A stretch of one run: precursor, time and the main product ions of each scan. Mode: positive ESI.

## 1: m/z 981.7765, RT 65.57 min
M/Z;rel_int
149.0449;311
167.0554;492
221.0843;174
223.0632;106
225.0428;660
226.0431;156
227.0214;126
239.0947;584
240.0954;142
241.0918;84
268.9773;175
281.0504;102
283.0280;84
285.0092;898
286.0095;306
287.0068;221
299.0614;999
300.0618;338
301.0590;228
303.0199;132
342.9945;95
344.9742;149
355.0697;491
356.0703;222
357.0680;160
359.0280;911
360.0282;415
361.0257;311

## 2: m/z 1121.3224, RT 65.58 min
M/Z;rel_int
157.1223;85
167.0554;406
175.1329;178
221.0840;114
223.0632;119
225.0427;512
226.0432;99
227.0212;109
239.0948;353
268.9772;206
281.0505;110
283.0282;88
285.0091;999
286.0093;274
287.0070;191
299.0613;904
300.0617;261
301.0592;165
303.0201;105
342.9949;134
344.9746;205
355.0695;568
356.0704;199
357.0678;133
359.0279;944
360.0283;348
361.0258;227
418.9944;127

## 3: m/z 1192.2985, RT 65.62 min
M/Z;rel_int
91.0579;999
93.0548;96
149.0449;141
167.0554;583
168.0556;111
169.0517;104
225.0428;343
226.0432;117
227.0403;105
239.0948;322
240.0956;118
241.0919;125
285.0087;406
286.0090;157
287.0067;149
299.0615;490
300.0621;231
301.0591;239
302.0596;82
303.0200;78
342.9953;69
344.9726;88
346.9727;68
355.0699;104
359.0280;337
360.0284;160
361.0259;175
362.0263;72

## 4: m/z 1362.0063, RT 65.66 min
M/Z;rel_int
221.0843;225
223.0634;95
225.0429;766
226.0434;97
227.0221;155
239.0948;674
240.0961;57
266.9983;71
268.9776;130
281.0508;99
283.0284;88
285.0093;557
286.0096;134
287.0071;101
299.0615;999
300.0619;196
301.0591;140
303.0207;66
342.9946;63
344.9751;136
355.0698;352
356.0706;111
357.0697;78
359.0280;553
360.0287;185
361.0255;136
418.9951;108
429.0881;58

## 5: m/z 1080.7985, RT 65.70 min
M/Z;rel_int
149.0448;278
167.0554;365
221.0844;217
223.0633;78
225.0428;709
226.0431;135
227.0216;138
239.0948;639
240.0954;136
241.0918;70
268.9775;114
281.0505;113
283.0287;94
285.0092;661
286.0094;162
287.0069;99
299.0615;999
300.0617;273
301.0589;160
342.9955;72
344.9751;141
355.0698;372
356.0703;124
357.0680;74
359.0280;652
360.0283;212
361.0257;133
418.9946;71

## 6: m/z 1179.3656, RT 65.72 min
M/Z;rel_int
167.0554;381
221.0841;119
223.0635;386
224.0640;79
225.0427;802
226.0430;167
227.0216;158
227.0407;77
239.0947;471
240.0956;105
268.9772;120
281.0503;83
283.0289;86
285.0092;683
286.0095;169
287.0071;105
299.0613;999
300.0618;281
301.0592;160
342.9960;109
344.9749;194
355.0696;382
356.0703;134
357.0680;82
359.0280;847
360.0284;284
361.0257;195
418.9946;110

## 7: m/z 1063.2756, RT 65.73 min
M/Z;rel_int
149.0448;290
167.0553;559
175.1328;140
221.0840;240
225.0427;940
226.0430;188
227.0216;161
227.0409;100
239.0947;962
240.0952;217
241.0918;122
268.9772;90
281.0502;92
283.0282;91
285.0090;492
286.0092;125
287.0064;90
299.0613;999
300.0617;268
301.0588;190
344.9746;133
355.0695;306
356.0703;117
357.0683;89
359.0278;535
360.0282;183
361.0256;136
418.9949;118

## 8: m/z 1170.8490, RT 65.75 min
M/Z;rel_int
167.0554;442
221.0840;125
223.0634;308
225.0426;790
226.0431;158
227.0219;180
239.0947;542
240.0955;120
268.9770;123
281.0502;74
283.0287;97
285.0091;561
286.0092;147
287.0068;94
299.0613;999
300.0617;250
301.0592;162
303.0201;112
342.9958;111
344.9751;223
355.0696;348
356.0701;118
359.0280;723
360.0285;239
361.0259;159
415.0364;67
418.9945;206
419.9950;73

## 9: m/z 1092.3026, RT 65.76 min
M/Z;rel_int
167.0554;478
168.0556;63
221.0843;320
222.0850;75
225.0428;974
226.0430;224
227.0215;184
227.0405;105
239.0947;986
240.0952;241
241.0917;132
268.9770;103
281.0503;110
283.0281;86
285.0090;533
286.0093;153
287.0068;98
299.0613;999
300.0617;312
301.0588;193
342.9951;60
344.9748;112
355.0696;305
356.0701;122
357.0678;73
359.0279;525
360.0283;194
361.0258;142

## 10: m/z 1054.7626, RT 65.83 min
M/Z;rel_int
149.0238;127
149.0447;280
167.0554;502
221.0842;162
223.0633;86
225.0428;653
226.0431;137
227.0215;129
239.0948;592
240.0953;130
268.9775;182
281.0505;90
283.0288;88
285.0093;926
286.0096;258
287.0069;154
299.0614;999
300.0619;281
301.0591;162
303.0200;112
342.9955;124
344.9746;155
355.0697;516
356.0702;191
357.0680;114
359.0280;954
360.0283;354
361.0258;239

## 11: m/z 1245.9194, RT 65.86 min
M/Z;rel_int
175.1328;84
221.0841;170
223.0634;261
225.0427;816
226.0431;158
227.0217;169
239.0947;553
240.0955;119
241.0919;78
268.9773;130
281.0501;100
283.0284;104
285.0090;573
286.0095;142
287.0073;96
299.0613;999
300.0618;288
301.0589;174
303.0202;79
342.9948;93
344.9750;211
355.0696;391
356.0699;122
357.0681;77
359.0279;663
360.0281;240
361.0257;133
418.9947;204

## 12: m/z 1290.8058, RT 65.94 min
M/Z;rel_int
91.0579;512
149.0447;220
167.0553;679
168.0557;78
221.0842;132
223.0635;359
225.0426;999
226.0430;205
227.0216;175
227.0406;92
239.0946;516
240.0953;102
268.9773;90
281.0502;68
283.0289;91
285.0090;483
286.0093;119
287.0068;72
299.0613;750
300.0619;195
301.0590;119
303.0199;87
342.9959;83
344.9747;135
355.0695;128
359.0278;410
360.0282;131
361.0259;83

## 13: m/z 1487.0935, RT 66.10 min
M/Z;rel_int
149.0448;240
167.0554;957
168.0555;167
169.0516;131
221.0841;124
225.0427;788
226.0431;238
227.0214;145
227.0404;161
239.0947;768
240.0954;269
241.0918;193
268.9763;116
283.0286;142
285.0085;545
286.0089;206
287.0069;178
299.0614;999
300.0619;403
301.0589;350
303.0198;116
342.9958;118
344.9737;200
355.0695;124
359.0279;484
360.0284;239
361.0258;221
418.9945;123

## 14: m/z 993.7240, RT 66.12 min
M/Z;rel_int
221.0837;142
223.0632;300
225.0427;647
226.0432;109
227.0215;144
233.1743;233
239.0942;378
240.0948;110
268.9779;128
281.0507;131
285.0091;708
286.0091;140
287.0061;97
299.0612;984
300.0617;257
301.0588;124
303.0201;119
342.9962;100
344.9748;196
355.0695;641
356.0698;177
357.0667;97
359.0278;999
360.0284;219
361.0261;171
418.9943;212
495.2658;135
911.6243;96

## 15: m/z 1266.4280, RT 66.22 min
M/Z;rel_int
221.0844;321
222.0852;60
225.0429;837
226.0431;147
227.0217;161
227.0407;59
239.0948;800
240.0953;154
241.0918;68
268.9776;118
281.0505;122
283.0284;88
285.0092;572
286.0093;129
287.0070;81
299.0615;999
300.0617;235
301.0589;132
303.0201;96
341.0167;59
342.9956;79
344.9750;144
355.0698;319
356.0703;95
359.0280;641
360.0282;182
361.0257;122
418.9946;83

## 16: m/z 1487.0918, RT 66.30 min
M/Z;rel_int
149.0448;241
167.0554;968
168.0555;163
169.0515;117
221.0840;138
225.0427;894
226.0430;233
227.0215;154
227.0404;154
239.0947;851
240.0954;248
241.0918;173
268.9763;113
283.0288;138
285.0085;523
286.0090;177
287.0066;152
299.0613;999
300.0618;380
301.0589;295
303.0198;100
342.9957;112
344.9738;179
355.0695;130
359.0279;472
360.0282;216
361.0258;193
418.9942;90

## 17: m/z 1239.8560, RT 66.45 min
M/Z;rel_int
91.0579;999
149.0448;253
167.0554;931
168.0556;113
221.0841;169
225.0427;882
226.0431;189
227.0216;144
227.0408;84
239.0947;837
240.0953;179
241.0918;92
268.9772;126
283.0289;114
285.0090;686
286.0092;175
287.0069;112
299.0613;950
300.0618;284
301.0590;170
303.0199;119
342.9962;103
344.9743;126
355.0695;211
356.0702;75
359.0279;519
360.0283;172
361.0256;116

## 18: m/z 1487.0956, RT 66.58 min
M/Z;rel_int
149.0448;229
167.0553;963
168.0555;133
169.0522;92
221.0840;137
225.0427;919
226.0430;182
227.0216;162
227.0406;117
239.0946;897
240.0953;186
241.0917;140
268.9765;119
283.0290;142
285.0087;559
286.0088;164
287.0067;140
299.0613;999
300.0616;308
301.0589;244
303.0198;115
342.9959;118
344.9736;160
355.0695;151
359.0278;486
360.0282;169
361.0257;147
418.9946;111

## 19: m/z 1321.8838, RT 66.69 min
M/Z;rel_int
149.0448;286
167.0554;876
168.0557;105
221.0842;215
225.0428;999
226.0430;211
227.0216;154
227.0408;103
239.0948;966
240.0954;212
241.0920;107
268.9772;81
281.0502;76
283.0290;105
285.0089;471
286.0093;129
287.0074;81
299.0614;925
300.0619;271
301.0589;155
303.0200;89
342.9960;73
344.9745;111
355.0695;149
359.0280;370
360.0286;136
361.0262;88
418.9949;65

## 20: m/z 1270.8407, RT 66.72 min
M/Z;rel_int
91.0580;867
149.0448;277
167.0555;941
168.0556;120
221.0840;127
225.0428;850
226.0432;192
227.0217;150
227.0412;105
239.0948;776
240.0955;185
241.0921;104
268.9770;114
283.0288;120
285.0090;675
286.0094;185
287.0073;130
299.0615;999
300.0620;321
301.0589;193
303.0204;97
342.9961;113
344.9744;151
355.0695;194
359.0282;520
360.0287;198
361.0259;153
418.9945;107

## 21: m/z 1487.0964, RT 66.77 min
M/Z;rel_int
115.0757;110
117.0913;118
149.0448;234
167.0554;964
168.0555;148
221.0841;121
225.0428;837
226.0433;226
227.0216;156
227.0409;132
239.0948;826
240.0956;230
241.0920;150
268.9768;127
283.0293;145
285.0087;575
286.0092;199
287.0068;161
299.0614;999
300.0619;358
301.0592;289
303.0206;128
342.9961;122
344.9738;180
355.0697;139
359.0281;479
360.0284;214
361.0260;190

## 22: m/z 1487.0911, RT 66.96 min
M/Z;rel_int
115.0757;150
117.0914;168
149.0448;214
167.0555;946
168.0557;149
225.0429;810
226.0432;214
227.0219;166
227.0410;125
239.0949;757
240.0958;219
241.0921;134
268.9769;132
283.0294;149
285.0089;615
286.0095;203
287.0071;156
299.0616;999
300.0620;336
301.0591;260
303.0205;133
342.9962;121
344.9737;183
355.0696;140
359.0282;496
360.0287;217
361.0261;165
418.9953;110

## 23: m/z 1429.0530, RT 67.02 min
M/Z;rel_int
99.0809;181
115.0757;364
117.0913;387
149.0448;299
167.0554;953
168.0555;152
221.0840;190
225.0428;995
226.0432;214
227.0216;165
227.0407;133
239.0948;975
240.0954;225
241.0919;162
268.9768;113
283.0288;124
285.0088;563
286.0092;183
287.0068;134
299.0614;999
300.0620;341
301.0591;268
303.0200;106
344.9743;136
355.0694;163
359.0279;494
360.0284;190
361.0260;171

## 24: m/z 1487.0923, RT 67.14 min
M/Z;rel_int
115.0757;314
117.0913;368
149.0448;225
167.0554;965
168.0554;169
225.0428;811
226.0431;210
227.0214;175
227.0405;135
239.0948;806
240.0955;233
241.0918;152
268.9764;137
283.0292;140
285.0086;559
286.0094;180
287.0070;152
299.0614;999
300.0620;384
301.0592;308
303.0207;140
342.9965;127
344.9740;205
355.0697;132
359.0280;516
360.0285;244
361.0262;212
418.9949;132

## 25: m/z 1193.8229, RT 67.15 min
M/Z;rel_int
87.0446;80
91.0580;575
115.0757;64
117.0913;65
149.0235;114
149.0447;109
167.0555;463
171.0052;85
189.0157;111
225.0428;415
226.0433;77
227.0218;64
239.0948;402
240.0955;80
285.0092;264
286.0091;62
299.0615;424
300.0620;123
301.0603;68
301.1407;421
302.1441;67
344.9751;83
355.0699;83
359.0281;218
360.0287;80
413.2659;999
414.2692;250
1193.8325;175

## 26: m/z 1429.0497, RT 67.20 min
M/Z;rel_int
115.0757;183
117.0913;175
149.0448;253
167.0555;900
168.0555;127
221.0841;180
225.0428;874
226.0432;194
227.0217;159
227.0410;118
239.0948;857
240.0957;239
241.0919;142
268.9768;99
283.0284;119
285.0088;524
286.0093;180
287.0069;135
299.0614;999
300.0620;348
301.0591;260
303.0208;104
344.9745;164
355.0696;172
359.0280;487
360.0286;203
361.0261;165
418.9944;102

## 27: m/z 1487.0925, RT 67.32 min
M/Z;rel_int
115.0757;190
117.0913;201
149.0448;198
167.0554;999
168.0556;145
169.0523;110
225.0428;832
226.0432;200
227.0216;148
227.0409;132
239.0948;813
240.0954;225
241.0919;146
268.9765;134
283.0293;134
285.0087;603
286.0092;209
287.0071;168
299.0614;975
300.0620;356
301.0591;270
303.0207;125
342.9958;114
344.9736;176
355.0694;152
359.0280;482
360.0284;207
361.0259;185

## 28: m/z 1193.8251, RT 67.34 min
M/Z;rel_int
87.0446;74
91.0579;674
149.0235;161
149.0445;132
167.0554;550
168.0556;61
171.0052;94
189.0157;128
221.0840;75
225.0427;497
226.0433;88
227.0220;81
239.0947;492
240.0955;101
285.0091;298
286.0094;65
299.0614;529
300.0620;138
301.0610;74
301.1406;453
302.1439;73
344.9749;78
355.0697;94
359.0280;268
360.0285;80
413.2658;999
414.2692;245
1193.8320;120

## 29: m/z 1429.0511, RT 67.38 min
M/Z;rel_int
99.0809;140
115.0757;276
117.0913;311
149.0448;311
167.0554;906
168.0557;129
221.0841;179
225.0428;959
226.0430;232
227.0214;156
227.0406;149
239.0948;911
240.0956;235
241.0915;173
268.9765;104
283.0288;124
285.0088;623
286.0094;200
287.0069;146
299.0613;999
300.0619;333
301.0590;272
344.9741;157
355.0692;184
359.0279;506
360.0285;231
361.0257;190
418.9942;103

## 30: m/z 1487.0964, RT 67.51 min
M/Z;rel_int
115.0757;294
117.0913;350
149.0447;246
167.0554;986
168.0557;164
221.0844;101
225.0428;877
226.0431;224
227.0214;169
227.0407;124
239.0947;856
240.0952;231
241.0917;164
268.9771;133
283.0287;137
285.0088;599
286.0091;196
287.0071;154
299.0614;999
300.0620;379
301.0589;282
342.9960;116
344.9739;170
355.0696;132
359.0280;494
360.0283;201
361.0258;169
418.9942;116

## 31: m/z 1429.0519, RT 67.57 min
M/Z;rel_int
99.0809;170
115.0756;324
117.0912;339
149.0447;282
167.0554;949
168.0555;138
221.0841;170
225.0427;909
226.0432;224
227.0215;166
227.0408;131
239.0947;862
240.0955;236
241.0918;173
268.9766;121
283.0282;110
285.0087;568
286.0093;194
287.0064;121
299.0613;999
300.0617;332
301.0589;269
303.0200;129
344.9742;171
355.0695;167
359.0280;477
360.0284;202
361.0261;189

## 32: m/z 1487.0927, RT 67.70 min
M/Z;rel_int
115.0757;371
117.0913;385
149.0448;202
167.0554;957
168.0555;149
169.0523;109
225.0427;792
226.0430;230
227.0211;126
227.0405;137
239.0947;798
240.0953;226
241.0918;148
268.9766;111
283.0291;124
285.0086;541
286.0090;180
287.0070;164
299.0613;999
300.0620;321
301.0592;290
303.0203;118
344.9733;166
355.0689;128
359.0280;461
360.0283;202
361.0264;180
418.9941;112

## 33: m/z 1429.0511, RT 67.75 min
M/Z;rel_int
99.0809;190
115.0756;365
117.0913;399
149.0448;273
167.0554;906
168.0555;131
221.0842;167
225.0427;905
226.0430;216
227.0213;154
227.0404;137
239.0947;891
240.0955;246
241.0919;147
268.9771;124
285.0088;546
286.0091;186
287.0069;142
299.0613;999
300.0619;324
301.0591;235
303.0205;111
344.9746;157
355.0695;161
359.0280;487
360.0286;186
361.0259;180
418.9946;113

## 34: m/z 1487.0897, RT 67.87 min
M/Z;rel_int
115.0757;353
117.0912;421
149.0447;197
167.0554;982
168.0556;156
221.0839;118
225.0428;846
226.0432;234
227.0215;149
227.0405;147
239.0948;810
240.0953;220
241.0919;162
268.9767;133
283.0291;139
285.0086;536
286.0090;165
287.0070;149
299.0614;999
300.0618;363
301.0590;293
303.0205;125
342.9960;125
344.9741;185
355.0695;137
359.0279;539
360.0283;213
361.0258;194

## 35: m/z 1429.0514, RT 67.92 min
M/Z;rel_int
99.0809;275
115.0757;490
117.0913;528
149.0448;301
167.0555;885
168.0555;142
221.0841;196
225.0428;955
226.0432;226
227.0217;169
227.0410;118
239.0948;976
240.0956;235
241.0919;167
283.0286;115
285.0089;541
286.0093;178
287.0076;107
299.0615;999
300.0619;340
301.0590;275
344.9752;167
355.0692;148
359.0280;438
360.0284;193
361.0264;154
1426.5085;130
1427.0055;111

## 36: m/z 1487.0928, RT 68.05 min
M/Z;rel_int
115.0757;430
117.0913;445
149.0449;223
167.0554;999
168.0556;159
169.0517;117
225.0428;895
226.0430;212
227.0217;166
227.0406;134
239.0948;837
240.0954;215
241.0919;150
268.9769;132
283.0291;152
285.0086;541
286.0092;175
287.0069;155
299.0615;975
300.0620;361
301.0591;282
303.0207;142
342.9959;137
344.9735;192
355.0694;143
359.0280;502
360.0283;227
361.0259;157

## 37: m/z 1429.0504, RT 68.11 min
M/Z;rel_int
99.0809;157
115.0757;299
117.0913;322
149.0448;307
167.0554;924
168.0556;121
221.0840;185
225.0428;958
226.0431;229
227.0216;167
227.0408;123
239.0948;909
240.0952;239
241.0920;143
268.9771;117
283.0290;119
285.0087;569
286.0094;180
287.0070;130
299.0614;999
300.0620;319
301.0593;244
344.9741;170
355.0695;154
359.0279;499
360.0286;203
361.0261;161
418.9943;102

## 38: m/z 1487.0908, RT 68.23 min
M/Z;rel_int
115.0757;883
117.0912;985
149.0447;240
150.1125;136
157.1221;126
167.0554;999
168.0554;157
225.0426;883
226.0432;216
227.0213;178
227.0402;150
239.0948;886
240.0956;225
241.0922;191
283.0291;130
285.0084;552
286.0092;165
287.0067;144
299.0614;996
300.0617;389
301.0592;316
342.9959;159
344.9744;198
355.0690;138
359.0282;490
360.0286;215
361.0264;179
1484.5474;152

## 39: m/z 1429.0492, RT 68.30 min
M/Z;rel_int
99.0809;191
115.0756;380
117.0912;427
149.0448;275
167.0554;940
168.0553;127
221.0840;194
225.0427;951
226.0430;210
227.0214;142
227.0405;102
239.0947;924
240.0951;226
241.0919;135
268.9770;115
283.0289;108
285.0088;534
286.0093;140
287.0067;129
299.0613;999
300.0619;318
301.0592;212
344.9744;141
355.0692;164
359.0279;465
360.0283;192
361.0255;133
1426.5074;108

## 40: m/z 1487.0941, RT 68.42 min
M/Z;rel_int
115.0756;590
117.0912;628
149.0448;213
167.0554;940
168.0557;133
225.0427;929
226.0431;200
227.0211;157
227.0407;107
239.0947;843
240.0951;201
241.0916;141
268.9765;129
283.0291;136
285.0088;595
286.0089;172
287.0071;124
299.0612;999
300.0621;317
301.0590;236
303.0196;118
342.9959;121
344.9738;184
355.0693;159
359.0281;463
360.0283;181
361.0261;155
1484.5463;109

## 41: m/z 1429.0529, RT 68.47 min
M/Z;rel_int
99.0809;508
115.0756;885
117.0913;999
149.0447;296
167.0554;977
168.0555;133
184.0732;153
221.0840;150
225.0428;861
226.0432;208
227.0214;171
227.0407;116
239.0947;892
240.0954;237
241.0915;155
283.0287;110
285.0089;585
286.0088;146
287.0078;139
299.0614;947
300.0622;352
301.0590;266
344.9746;157
355.0695;173
359.0279;454
360.0284;214
361.0258;156
1426.5087;128

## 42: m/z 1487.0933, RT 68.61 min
M/Z;rel_int
115.0757;383
117.0912;404
149.0447;232
167.0554;999
168.0556;130
221.0839;112
225.0427;920
226.0431;204
227.0218;172
227.0408;100
239.0947;908
240.0954;202
241.0918;133
268.9767;126
283.0291;140
285.0089;554
286.0092;169
287.0072;124
299.0613;976
300.0618;314
301.0591;222
342.9962;117
344.9743;167
355.0695;144
359.0279;467
360.0284;184
361.0256;141
418.9945;107

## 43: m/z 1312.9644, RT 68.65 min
M/Z;rel_int
91.0581;288
97.0653;326
99.0809;484
101.0966;98
113.0601;137
115.0757;851
117.0913;999
130.1592;66
149.0449;140
157.1224;119
167.0555;484
175.1330;121
221.0842;78
225.0429;526
226.0433;91
227.0217;92
239.0948;493
240.0950;70
285.0093;323
299.0614;468
300.0623;120
344.9752;86
355.0702;123
359.0280;245
360.0291;77
1309.9229;102
1310.4210;141
1310.9172;128

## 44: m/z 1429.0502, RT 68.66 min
M/Z;rel_int
99.0810;380
115.0757;751
117.0913;838
149.0449;290
157.1221;108
167.0555;998
168.0558;145
221.0845;181
225.0428;995
226.0437;236
227.0213;171
227.0407;130
239.0948;961
240.0957;203
241.0922;146
268.9771;117
283.0293;144
285.0089;572
286.0094;194
287.0071;141
299.0615;999
300.0623;349
301.0594;232
344.9738;146
355.0696;159
359.0279;510
360.0285;155
361.0261;161

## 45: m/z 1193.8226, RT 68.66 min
M/Z;rel_int
87.0447;82
88.1127;44
91.0580;117
99.0810;34
113.0601;34
115.0757;50
117.0913;59
130.1592;36
149.0234;127
150.0268;27
167.0556;89
171.0053;92
189.0159;121
219.1742;48
225.0428;74
239.0948;73
285.0095;60
299.0616;85
300.0623;27
301.1408;417
302.1443;69
359.0279;59
413.2661;999
414.2694;243
563.2280;30
679.4588;26
795.5442;26
1193.8325;219

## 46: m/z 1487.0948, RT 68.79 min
M/Z;rel_int
115.0757;453
117.0913;454
149.0449;244
167.0555;999
168.0553;150
221.0842;117
225.0429;901
226.0432;206
227.0218;157
227.0411;112
239.0949;936
240.0958;221
241.0919;131
268.9766;129
283.0297;133
285.0091;615
286.0093;149
287.0071;127
299.0616;995
300.0623;330
301.0592;219
342.9958;114
344.9742;169
355.0696;152
359.0282;463
360.0285;182
361.0261;154
418.9954;98

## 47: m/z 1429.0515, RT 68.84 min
M/Z;rel_int
99.0810;354
115.0757;728
117.0913;771
149.0448;294
167.0554;927
168.0558;129
221.0841;155
225.0428;907
226.0431;200
227.0212;134
227.0403;132
239.0947;874
240.0956;226
241.0918;149
268.9766;131
283.0288;106
285.0088;617
286.0095;182
287.0064;159
299.0614;999
300.0621;320
301.0587;242
344.9738;156
355.0692;186
359.0278;509
360.0283;168
361.0257;167
418.9936;96

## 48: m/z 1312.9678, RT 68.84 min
M/Z;rel_int
91.0581;169
95.0860;71
97.0653;343
99.0809;510
101.0966;91
113.0601;116
115.0757;790
117.0913;999
118.0947;58
149.0449;113
150.1125;107
157.1224;98
167.0553;391
175.1331;94
221.0841;67
225.0428;345
226.0426;76
227.0213;58
239.0946;321
240.0957;58
285.0093;232
299.0616;361
300.0622;83
344.9756;69
355.0692;78
359.0281;210
1309.9169;65
1310.4166;115

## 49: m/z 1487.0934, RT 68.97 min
M/Z;rel_int
115.0756;825
117.0912;999
149.0448;230
157.1223;110
167.0554;866
168.0557;132
221.0837;107
225.0426;769
226.0428;201
227.0213;130
239.0947;793
240.0953;209
241.0917;126
283.0277;113
285.0086;554
286.0085;155
287.0071;159
299.0613;936
300.0620;291
301.0594;227
342.9950;128
344.9750;145
355.0695;126
359.0279;412
360.0280;193
361.0260;149
418.9947;104
1484.5509;111

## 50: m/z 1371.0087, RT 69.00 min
M/Z;rel_int
95.0861;80
97.0652;303
99.0809;512
101.0964;85
113.0598;79
115.0756;844
117.0913;999
118.0948;55
149.0449;62
150.1124;109
157.1222;102
167.0553;234
175.1330;106
184.0732;73
225.0427;196
239.0946;154
285.0090;257
286.0090;69
299.0613;296
300.0626;84
344.9738;62
355.0687;66
359.0275;184
360.0285;65
1367.9651;79
1368.4580;142
1368.9615;111
1369.4586;66

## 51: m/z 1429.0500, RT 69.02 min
M/Z;rel_int
99.0809;522
115.0757;910
117.0913;999
149.0448;206
150.1124;196
167.0554;850
175.1328;133
184.0734;129
221.0841;150
225.0427;814
226.0431;184
227.0211;143
227.0403;128
239.0948;837
240.0952;233
241.0915;138
285.0088;494
286.0090;160
299.0614;879
300.0616;304
301.0593;229
355.0690;141
359.0280;424
360.0283;178
361.0262;163
1425.9962;160
1426.5070;201
1427.0046;205

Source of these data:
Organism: Theonella swinhoei
Acquired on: Q Exactive
Strain: yellow chemotype
Data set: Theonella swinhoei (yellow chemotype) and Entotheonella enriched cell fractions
